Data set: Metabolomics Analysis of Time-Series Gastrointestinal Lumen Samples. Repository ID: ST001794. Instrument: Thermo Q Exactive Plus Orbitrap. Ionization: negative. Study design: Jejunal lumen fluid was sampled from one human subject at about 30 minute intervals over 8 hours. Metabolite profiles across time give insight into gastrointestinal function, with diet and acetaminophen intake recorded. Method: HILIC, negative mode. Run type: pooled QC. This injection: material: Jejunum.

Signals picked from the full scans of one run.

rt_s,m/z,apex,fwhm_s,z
129,92.9263,1.1e5,2,-
129,211.0459,9.0e4,6,-
130,117.0540,4.9e5,6,-
130,183.0050,1.7e5,3,-
130,172.0963,1.4e5,4,1
130,129.0176,5.0e5,2,-
130,132.8661,3.1e5,4,-
130,187.0960,8.8e4,4,-
131,147.0282,2.0e5,6,-
131,340.1022,1.3e5,3,1
131,119.9453,1.2e5,2,-
131,101.9320,1.9e5,8,-
132,207.0496,3.0e5,6,1
132,407.2784,8.8e4,8,-
132,251.5129,1.2e5,8,-
133,515.3026,1.4e5,18,-
133,251.0112,5.3e5,8,-
133,503.0305,8.8e4,5,1
133,117.0539,2.7e5,1,-
133,168.0398,8.9e4,4,-
134,241.8976,2.0e5,8,-
134,210.0241,1.4e5,7,-
134,129.0176,4.5e5,2,-
134,193.0338,3.3e5,7,1
135,117.0539,2.6e5,2,-
135,223.8710,2.6e5,8,-
135,248.9205,5.4e5,11,-
135,134.8929,4.4e5,7,-
135,221.8732,3.9e5,8,-
135,248.8923,2.9e5,6,-
135,369.0269,2.5e5,11,-
135,398.0711,2.2e5,9,1
135,240.9007,1.6e5,8,-
135,275.0220,1.3e5,8,1
135,250.8905,1.2e5,7,-
135,442.1237,1.2e5,5,-
135,204.9305,1.1e5,10,-
135,383.0426,1.1e5,11,1
135,116.0237,1.1e5,9,-
136,161.9119,3.2e5,7,-
136,159.8851,1.2e5,8,-
137,245.8935,2.9e5,9,-
137,136.8899,1.5e5,10,-
137,62.9837,1.1e5,8,-
137,186.9041,9.2e4,8,-
137,227.0547,9.0e4,9,-
137,180.0320,2.7e5,5,-
138,227.9958,3.4e5,7,-
138,231.9416,9.1e4,10,-
138,117.0540,2.5e5,4,-
138,65.0128,2.5e5,4,-
138,197.0665,1.8e5,5,-
139,288.0574,1.2e5,4,-
139,89.0227,2.2e5,2,-
140,115.9190,4.9e5,2,-
140,144.0649,2.0e5,4,-
140,447.0584,1.6e5,6,1
140,131.0332,1.4e5,6,-
140,194.8541,1.3e5,11,-
140,214.8785,1.1e5,10,-
140,196.8516,1.1e5,11,-
141,207.0496,5.9e5,5,1
141,144.9217,4.4e5,2,-
141,273.0063,1.5e5,9,-
141,132.8661,4.0e5,3,-
141,101.9320,1.9e5,1,-
141,216.9798,1.6e5,5,1
141,147.0281,1.4e5,1,-
142,197.0207,1.2e5,3,-
142,119.9452,1.3e5,7,-
142,117.0540,3.5e5,4,-
142,204.9798,2.7e5,13,-
142,258.0191,1.9e5,14,-
143,114.0543,9.1e4,8,-
144,89.0227,6.7e5,3,1
144,65.0129,2.2e5,5,-
144,101.9321,2.1e5,3,1
144,129.0540,1.5e5,2,-
144,228.0084,1.0e5,6,2
144,71.0122,8.9e4,6,-
144,87.0071,8.7e4,5,-
144,129.0176,4.8e5,2,-
144,209.0208,1.8e5,5,-
144,158.0442,1.3e5,9,-
144,111.0070,1.1e5,1,-
144,117.0540,3.5e5,4,-
144,84.0074,1.7e5,6,-
144,377.0684,1.3e5,7,-
144,135.0434,1.3e5,16,1
144,99.0435,8.7e4,6,-
145,185.0021,4.8e5,5,1
145,132.8661,4.2e5,5,-
145,227.0548,1.2e5,4,-
145,193.0339,6.5e5,5,1
145,173.0247,2.2e5,4,1
145,111.0071,9.1e4,3,-
146,112.9839,4.7e5,3,-
146,129.0540,1.7e5,3,-
147,211.0459,1.7e5,6,1
147,185.0440,1.3e5,5,-
147,253.0704,1.2e5,24,-
147,132.8661,4.1e5,3,-
147,161.0439,7.1e5,1,-
147,171.0105,1.9e5,6,-
148,131.0332,2.7e5,2,-
149,112.9839,4.3e5,4,-
149,117.0540,3.1e5,5,-
149,65.0129,2.6e5,4,-
149,129.0540,2.1e5,3,-
149,144.9218,4.8e5,9,-
149,116.9268,3.4e5,13,-
149,84.0074,2.2e5,4,-
149,369.0269,1.2e5,6,-
149,187.0596,1.1e5,5,-
149,266.0166,8.8e4,8,2
150,101.9320,2.0e5,1,-
150,85.0278,1.7e5,3,-
150,187.0404,1.8e5,5,-
150,131.0332,5.7e5,4,1
150,221.9015,1.3e5,32,-
150,97.0278,1.0e5,10,-
150,189.0360,1.0e5,5,-
151,116.9268,3.5e5,9,-
151,101.9320,2.3e5,6,-
151,265.0181,1.1e5,4,-
151,112.9839,4.5e5,8,-
151,166.0493,1.1e5,5,-
151,65.0129,3.0e5,2,-
152,202.1070,2.1e5,7,1
152,169.8324,3.9e5,34,-
152,287.0219,9.4e4,6,2
153,132.8661,4.4e5,7,-
153,65.0129,2.1e5,3,-
153,108.0200,1.7e5,5,-
153,123.0434,1.1e5,5,1
153,468.2866,9.9e4,6,1
153,197.8064,9.7e4,32,-
153,129.0540,2.8e5,7,1
153,117.0540,2.3e5,2,-
153,167.0333,2.0e5,5,1
153,144.9217,4.8e5,7,-
154,84.0074,1.7e5,5,-
155,111.0183,3.2e5,6,-
155,159.0282,9.5e4,6,-
156,206.0808,4.3e5,7,1
156,158.0806,2.8e5,8,1
157,101.9321,2.0e5,5,-
157,239.0543,1.8e5,12,-
157,184.0600,1.1e5,8,1
157,132.8661,4.6e5,6,-
157,117.0540,1.9e5,7,-
158,112.9839,4.8e5,3,-
158,147.0646,2.3e5,1,-
158,173.0439,1.7e5,6,1
158,217.0511,1.5e5,5,-
159,129.0540,2.4e5,2,-
159,471.2403,2.2e5,16,1
159,92.9263,1.2e5,31,-
159,181.0490,1.1e5,9,-
159,253.0280,9.8e4,5,-
159,220.9747,1.4e5,6,1
160,65.0129,3.1e5,17,-
160,147.0646,5.0e5,2,1
160,349.1179,3.4e5,7,1
160,84.0074,2.3e5,6,-
160,258.9907,9.4e4,7,-
160,187.0597,2.5e5,9,-
160,129.0540,2.0e5,1,-
161,169.0490,9.6e4,20,-
161,166.0493,4.7e5,6,1
161,228.0500,1.1e5,6,-
163,246.9906,2.3e5,6,-
164,184.0963,3.1e5,7,1
164,369.0269,1.2e5,8,-
164,112.9840,3.9e5,4,-
165,101.9321,1.8e5,2,-
165,193.0491,5.8e5,14,-
166,131.0332,1.7e5,1,-
166,241.0817,4.4e5,11,-
166,311.1124,1.6e5,6,1
167,101.9321,2.0e5,4,-
167,144.9217,4.6e5,12,1
167,232.9748,2.6e5,6,1
168,202.1070,2.3e5,8,-
168,147.0646,3.0e5,2,1
169,192.0651,2.6e5,7,1
170,113.0227,2.1e5,2,-
170,160.9338,1.5e5,33,-
171,113.0227,2.8e5,1,-
171,287.0872,6.7e5,11,-
171,219.0496,6.5e5,7,-
173,132.8661,4.5e5,7,-
173,167.8351,3.3e5,34,-
173,171.8299,1.9e5,34,-
173,209.0208,4.2e5,5,1
174,157.0126,3.6e5,6,1
174,200.0549,2.7e5,6,1
174,273.0606,1.4e5,6,1
174,87.0435,5.1e5,2,-
174,117.0540,3.7e5,2,-
174,245.0919,2.4e5,7,1
174,159.0646,1.6e5,8,-
174,117.0345,1.3e5,2,-
174,99.9241,9.5e4,123,-
174,269.0422,9.3e4,5,-
174,227.0118,8.8e4,5,-
175,144.9217,5.6e5,8,-
175,167.0333,1.7e5,6,-
175,75.0071,1.6e5,10,-
175,187.0055,1.6e5,4,-
175,140.9844,1.3e5,35,-
175,132.9945,1.1e5,5,-
175,211.0598,1.1e5,9,-
175,85.0278,9.9e4,10,-
175,68.9941,8.7e4,22,-
175,147.0646,3.6e5,6,-
175,239.9960,3.4e5,7,-
175,165.0176,3.2e5,11,1
175,173.0439,2.0e5,7,-
175,259.0595,2.0e5,5,-
175,253.0704,1.7e5,8,-
175,221.0442,1.4e5,9,-
175,291.1053,1.1e5,4,-
175,196.0237,1.0e5,8,-
176,89.0227,7.1e5,8,-
176,311.1674,5.4e5,8,1
176,325.1828,5.2e5,7,1
176,187.9403,4.6e5,24,-
176,247.9981,3.5e5,4,-
176,199.0596,3.4e5,5,1
176,257.0655,3.1e5,6,-
176,251.0113,2.1e5,4,2
176,194.0158,2.0e5,5,-
176,145.0489,1.6e5,7,-
176,232.9301,1.5e5,19,-
176,145.0297,1.5e5,6,-
176,172.9563,1.4e5,6,-
176,157.0490,1.3e5,12,-
176,186.0756,1.0e5,4,-
176,259.0165,1.0e5,5,-
176,241.0708,9.3e4,9,-
176,171.0646,9.2e4,7,-
176,175.0597,8.8e4,8,-
176,153.0541,8.8e4,4,-
176,117.0540,4.3e5,4,-
176,65.0129,2.7e5,12,-
176,265.1468,2.5e5,8,-
176,297.1517,2.1e5,7,-
176,117.0175,2.0e5,8,-
176,87.0071,1.8e5,9,-
176,271.0813,1.4e5,5,-
176,117.9269,1.2e5,8,-
176,188.0914,1.2e5,5,-
176,129.0540,1.1e5,7,-
176,245.0114,1.1e5,4,-
176,223.0597,9.0e4,8,-
177,266.0167,2.4e5,5,2
177,173.9610,2.2e5,7,-
177,183.0647,1.6e5,6,-
177,85.0027,1.4e5,54,-
177,98.9375,1.3e5,80,-
177,98.9051,1.2e5,8,-
177,293.1769,1.0e5,8,1
177,163.0596,9.8e4,6,-
177,232.9233,8.9e4,5,-
177,208.0601,5.3e5,6,1
177,184.0600,1.7e5,5,-
177,96.9584,1.7e5,12,-
177,138.0180,1.3e5,122,-
177,255.1338,8.9e4,6,-
178,220.9747,4.4e5,6,1
178,263.0220,2.3e5,7,-
178,182.0443,1.3e5,21,-
178,269.6271,1.1e5,5,-
178,143.0331,1.0e5,12,-
178,144.9218,5.8e5,45,-
178,101.9321,2.9e5,12,-
178,254.0659,2.7e5,6,-
178,194.9953,1.7e5,6,-
178,195.0283,1.6e5,10,-
178,225.0392,1.5e5,10,-
178,240.1341,1.3e5,8,-
178,446.2894,1.2e5,7,1
179,112.9839,6.7e5,22,-
179,115.0132,1.6e5,6,-
179,204.0651,1.6e5,8,-
179,215.0547,1.4e5,8,-
179,182.0807,1.0e5,6,-
179,103.0384,6.4e5,7,-
179,349.1179,4.9e5,7,1
179,118.0340,1.1e5,4,-
180,132.8661,4.8e5,5,-
180,119.0304,4.0e5,5,-
180,243.0264,1.1e5,9,-
180,568.2930,3.2e5,9,1
180,305.0689,2.0e5,7,1
180,276.1108,1.2e5,8,-
181,154.0129,1.2e5,13,-
181,225.0755,2.8e5,9,1
181,164.9847,2.4e5,7,-
182,221.9015,1.3e5,89,-
182,133.9900,5.3e5,2,-
183,84.0074,2.9e5,11,-
183,186.0393,5.0e5,5,1
183,171.8299,2.1e5,89,-
183,241.1181,1.3e5,6,-
183,133.9900,6.8e5,2,1
183,169.8324,4.4e5,89,-
184,65.0129,2.6e5,5,-
184,197.0208,1.2e5,10,-
184,167.8351,3.6e5,6,-
184,94.9234,8.8e4,8,-
185,207.0497,2.3e5,5,-
185,236.0916,9.2e4,10,-
186,167.8351,3.1e5,3,-
186,157.0126,1.6e5,6,1
186,134.0594,9.1e4,3,-
186,187.0597,1.0e5,10,-
186,101.9321,2.2e5,3,-
186,246.0372,1.1e5,8,-
186,229.0471,1.1e5,6,-
187,161.0439,4.1e5,7,-
187,239.0760,1.2e5,5,-
187,112.9840,4.2e5,1,-
187,101.9321,2.2e5,3,-
187,179.0527,4.1e5,7,-
187,124.0387,3.6e5,2,-
187,236.0084,1.0e5,7,-
187,132.8661,4.3e5,1,-
187,160.9339,1.9e5,91,-
187,181.0603,1.6e5,7,-
187,134.0594,1.1e5,4,-
187,243.0628,1.0e5,8,-
188,196.0600,1.0e5,6,-
188,65.0129,2.2e5,1,-
189,207.0860,1.7e5,10,1
189,253.0917,1.4e5,6,1
189,167.8351,3.2e5,2,-
189,144.0649,1.5e5,10,-
189,169.0490,1.3e5,7,-
190,188.0913,9.7e4,6,-
191,103.0384,2.7e5,3,-
192,115.0384,1.6e5,12,-
192,167.8351,3.1e5,14,-
192,101.9321,1.8e5,1,-
192,132.8661,3.7e5,2,-
192,92.9263,1.4e5,12,-
192,257.0422,1.1e5,12,-
192,94.9234,9.9e4,25,-
193,101.9321,2.0e5,1,-
193,116.9268,3.0e5,7,-
193,103.0384,2.7e5,3,-
194,101.9321,2.0e5,1,-
195,264.0867,2.3e5,10,1
195,241.1181,9.2e4,8,-
195,230.9957,1.9e5,6,-
196,183.0647,1.4e5,6,1
197,101.9321,2.0e5,3,-
197,92.9263,1.4e5,21,-
197,132.8662,3.6e5,3,-
197,471.2403,1.3e5,7,-
198,223.0448,1.2e5,6,-
198,101.9321,2.0e5,2,-
198,213.0157,6.5e5,6,1
198,177.0389,4.7e5,6,-
198,132.8662,3.8e5,3,-
198,147.0282,1.1e5,6,-
200,273.0718,3.8e5,6,1
200,263.0429,3.7e5,7,1
200,227.0660,3.3e5,7,-
201,103.0384,2.7e5,9,-
201,84.0074,2.2e5,12,-
201,233.0654,1.9e5,7,1
202,132.8661,3.6e5,3,-
202,65.0129,2.9e5,18,-
202,240.1379,2.5e5,7,1
202,85.0027,1.3e5,7,-
202,254.0051,8.7e4,8,-
203,89.0227,2.5e5,3,-
203,165.0402,6.5e5,9,-
203,115.9190,7.2e5,4,-
203,153.0401,2.5e5,7,1
204,145.0126,4.6e5,3,1
204,101.9321,1.9e5,3,-
204,145.0126,4.5e5,3,-
204,103.0384,2.7e5,2,-
205,101.9321,2.0e5,1,-
205,132.8661,3.8e5,9,-
205,152.0337,3.8e5,7,-
205,129.0176,6.5e5,2,-
208,101.9321,2.0e5,2,-
208,85.0278,7.0e5,6,1
208,181.0702,4.6e5,6,1
208,167.8351,2.9e5,18,-
208,171.0414,1.3e5,6,-
208,143.0332,1.2e5,9,1
208,170.0443,9.0e4,7,-
209,188.0913,1.6e5,8,1
210,317.1129,1.7e5,10,-
210,299.0526,5.3e5,6,1
